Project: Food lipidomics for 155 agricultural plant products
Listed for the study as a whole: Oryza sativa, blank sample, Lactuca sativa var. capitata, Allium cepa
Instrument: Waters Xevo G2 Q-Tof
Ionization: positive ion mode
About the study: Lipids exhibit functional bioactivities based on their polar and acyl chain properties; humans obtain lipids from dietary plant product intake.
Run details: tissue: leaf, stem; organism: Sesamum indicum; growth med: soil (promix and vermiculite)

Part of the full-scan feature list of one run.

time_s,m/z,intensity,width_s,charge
517,835.701,3.7e2,3,-
517,427.375,3.3e2,9,-
517,1036.889,1.3e3,6,1
517,1035.883,1.2e3,6,-
517,959.832,1.1e3,5,-
517,905.055,4.4e2,3,-
517,756.536,4.0e2,5,-
517,824.739,3.2e2,5,-
517,864.802,3.0e2,5,-
518,706.641,8.0e2,4,-
518,837.771,7.7e2,8,-
518,997.890,7.2e2,5,-
518,410.377,5.0e2,5,-
518,183.149,4.5e2,9,-
518,921.722,2.9e2,6,-
518,149.933,6.7e2,6,-
518,882.047,5.5e2,6,-
518,834.717,4.8e2,8,-
518,977.825,4.2e2,4,-
518,782.554,2.7e2,3,-
519,824.781,8.6e2,4,-
520,758.564,1.1e3,7,-
520,391.284,1.0e3,4,-
520,710.680,7.8e2,7,-
520,155.115,3.8e2,2,-
520,167.033,3.1e2,15,-
520,878.816,3.0e2,2,-
520,537.438,7.8e2,9,-
520,903.819,7.0e2,3,-
520,714.488,3.7e2,4,-
520,716.529,3.4e2,4,-
520,142.123,3.2e2,3,-
521,838.756,6.1e2,5,-
521,756.551,4.4e2,5,-
521,167.038,3.3e2,6,-
521,682.625,3.3e2,3,-
521,395.362,3.1e2,5,-
521,822.763,2.8e2,7,-
521,862.792,1.1e3,5,-
521,903.777,4.8e2,6,-
521,906.779,3.8e2,4,-
521,904.792,3.5e2,3,-
522,890.837,2.8e2,3,-
522,705.635,1.1e3,9,-
522,155.120,5.7e2,2,-
522,690.622,5.0e2,6,-
522,822.738,3.5e2,4,-
522,190.958,1.0e3,4,-
522,851.783,3.0e2,3,-
522,535.423,3.0e2,2,-
522,954.855,2.8e2,2,-
523,690.608,6.4e2,7,-
523,796.749,3.5e2,6,-
523,190.948,2.8e2,3,-
523,111.090,8.0e2,2,-
523,537.445,7.4e2,3,-
523,188.963,7.2e2,2,-
523,128.107,5.0e2,5,-
523,149.022,1.2e3,1,-
523,967.846,7.2e2,8,-
523,760.576,5.8e2,2,-
523,129.105,4.2e2,7,-
523,427.368,3.2e2,2,-
524,391.286,1.5e3,2,1
524,888.789,8.5e2,4,1
524,429.361,5.1e2,2,-
524,851.818,4.2e2,4,-
524,155.117,3.5e2,2,-
524,1021.868,1.2e3,1,-
524,863.782,6.1e2,6,-
524,995.834,4.7e2,2,-
524,151.125,4.3e2,3,-
524,156.141,3.2e2,2,-
524,170.127,1.1e3,14,-
524,968.844,5.4e2,3,-
524,1061.902,4.8e2,1,-
524,429.374,3.2e2,4,-
524,780.540,3.0e2,8,-
524,866.810,1.1e3,3,-
524,950.829,9.3e2,3,-
524,125.111,4.0e2,1,-
525,536.435,1.5e3,8,-
525,928.826,1.3e3,7,-
525,111.093,8.4e2,6,-
525,756.544,6.5e2,2,-
525,149.026,5.7e2,2,-
525,706.646,1.5e3,4,1
525,149.931,8.4e2,4,-
525,938.809,7.4e2,3,-
525,747.602,4.0e2,2,-
525,129.101,3.1e2,6,-
525,746.686,3.0e2,3,-
525,954.842,2.8e2,2,-
525,188.957,9.7e2,1,-
525,147.930,7.6e2,3,-
525,759.569,4.3e2,2,-
525,767.664,4.2e2,2,-
525,139.126,3.5e2,3,-
525,156.135,3.0e2,3,-
525,1062.920,2.9e2,4,-
